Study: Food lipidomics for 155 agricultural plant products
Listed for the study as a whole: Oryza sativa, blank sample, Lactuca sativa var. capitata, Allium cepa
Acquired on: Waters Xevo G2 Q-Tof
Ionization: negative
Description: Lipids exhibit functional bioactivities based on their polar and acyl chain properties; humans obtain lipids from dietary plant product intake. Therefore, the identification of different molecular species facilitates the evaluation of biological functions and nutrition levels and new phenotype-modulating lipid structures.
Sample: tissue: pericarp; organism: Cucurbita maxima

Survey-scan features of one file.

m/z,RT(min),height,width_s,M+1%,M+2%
732.454,9.12,2.2e2,2,-,-
226.901,9.12,2.0e2,3,-,-
789.408,9.13,3.7e2,4,-,-
485.287,9.13,2.4e2,2,-,-
695.465,9.14,6.4e2,4,-,-
187.865,9.14,2.7e2,1,-,-
121.041,9.14,2.0e2,3,-,-
813.390,9.14,2.0e2,3,-,-
692.438,9.14,5.6e2,1,-,-
320.724,9.14,4.3e2,2,-,-
127.050,9.15,2.2e2,1,-,-
812.380,9.15,2.2e2,3,-,-
107.026,9.15,4.4e2,1,-,-
830.710,9.15,4.0e2,6,-,-
106.044,9.15,2.4e2,2,-,-
162.838,9.16,2.8e2,2,-,-
110.037,9.16,1.9e2,3,-,-
142.884,9.16,4.1e2,2,-,-
146.966,9.16,1.9e2,1,-,-
195.813,9.16,4.7e2,4,-,-
142.882,9.16,3.1e2,1,-,-
960.826,9.17,2.5e2,3,-,-
199.807,9.18,4.4e2,3,-,-
672.471,9.18,5.2e2,4,-,-
322.716,9.18,3.2e2,3,-,-
124.052,9.18,2.6e2,3,-,-
737.428,9.19,3.8e2,2,-,-
432.625,9.19,1.9e2,1,-,-
732.447,9.19,4.2e2,3,-,-
673.479,9.20,3.6e2,3,-,-
127.053,9.20,2.2e2,3,-,-
694.451,9.21,4.3e2,1,-,-
755.451,9.21,2.1e2,2,-,-
767.420,9.21,2.0e2,4,-,-
485.286,9.21,2.0e2,2,-,-
754.425,9.21,2.8e2,2,-,-
728.413,9.21,2.3e2,3,-,-
182.835,9.21,4.9e2,2,-,-
695.464,9.22,6.5e2,12,47,-
320.722,9.22,2.8e2,2,-,-
789.400,9.22,2.4e2,3,-,-
322.721,9.23,4.1e2,3,-,-
789.415,9.23,3.4e2,2,-,-
134.037,9.23,3.4e2,1,-,-
187.943,9.23,2.8e2,5,-,-
106.042,9.24,3.4e2,5,-,-
142.883,9.24,3.2e2,2,-,-
698.497,9.24,2.4e2,3,-,-
123.057,9.24,2.0e2,5,-,-
485.289,9.24,2.3e2,1,-,-
673.471,9.25,4.2e2,2,-,-
324.706,9.25,2.8e2,1,-,-
199.807,9.25,2.6e2,3,-,-
692.436,9.25,4.6e2,1,-,-
320.718,9.25,3.5e2,2,-,-
124.046,9.25,2.9e2,3,-,-
197.812,9.26,5.7e2,2,-,-
769.433,9.26,2.8e2,3,-,-
696.475,9.26,3.5e2,6,-,-
767.407,9.26,3.7e2,3,-,-
672.467,9.27,5.9e2,5,-,-
195.810,9.27,5.0e2,2,-,-
729.417,9.28,2.0e2,1,-,-
697.474,9.28,5.6e2,3,-,-
976.820,9.28,3.6e2,3,-,-
753.428,9.28,2.2e2,1,-,-
197.807,9.29,6.2e2,1,-,-
136.054,9.29,3.4e2,3,-,-
767.424,9.29,2.3e2,2,-,-
789.407,9.29,2.0e2,3,81,-
754.432,9.29,4.6e2,3,-,-
221.841,9.29,2.1e2,2,-,-
197.811,9.30,6.6e2,2,-,-
123.054,9.30,3.6e2,2,-,-
727.406,9.30,3.5e2,3,-,-
146.966,9.30,2.4e2,2,-,-
757.465,9.30,1.9e2,2,-,-
759.445,9.31,2.8e2,1,-,-
182.835,9.31,2.2e2,2,-,-
322.719,9.31,4.5e2,2,-,-
139.008,9.31,2.8e2,2,-,-
226.895,9.32,2.1e2,2,-,-
195.814,9.32,4.8e2,7,-,-
201.957,9.32,3.5e2,2,-,-
322.711,9.33,4.8e2,1,-,-
158.981,9.34,2.2e2,2,-,-
142.883,9.34,3.5e2,4,-,-
106.039,9.34,4.6e2,2,-,-
698.472,9.35,2.9e2,2,-,-
939.552,9.35,2.5e2,2,-,-
324.712,9.35,2.1e2,2,-,-
320.716,9.36,3.0e2,3,-,-
107.028,9.36,2.2e2,2,-,-
139.006,9.36,2.3e2,2,-,-
197.809,9.37,7.1e2,3,-,-
144.880,9.37,6.2e2,2,-,-
754.433,9.37,3.4e2,1,-,-
952.522,9.37,2.1e2,3,-,-
937.541,9.37,3.6e2,4,-,-
751.399,9.37,3.0e2,2,-,-
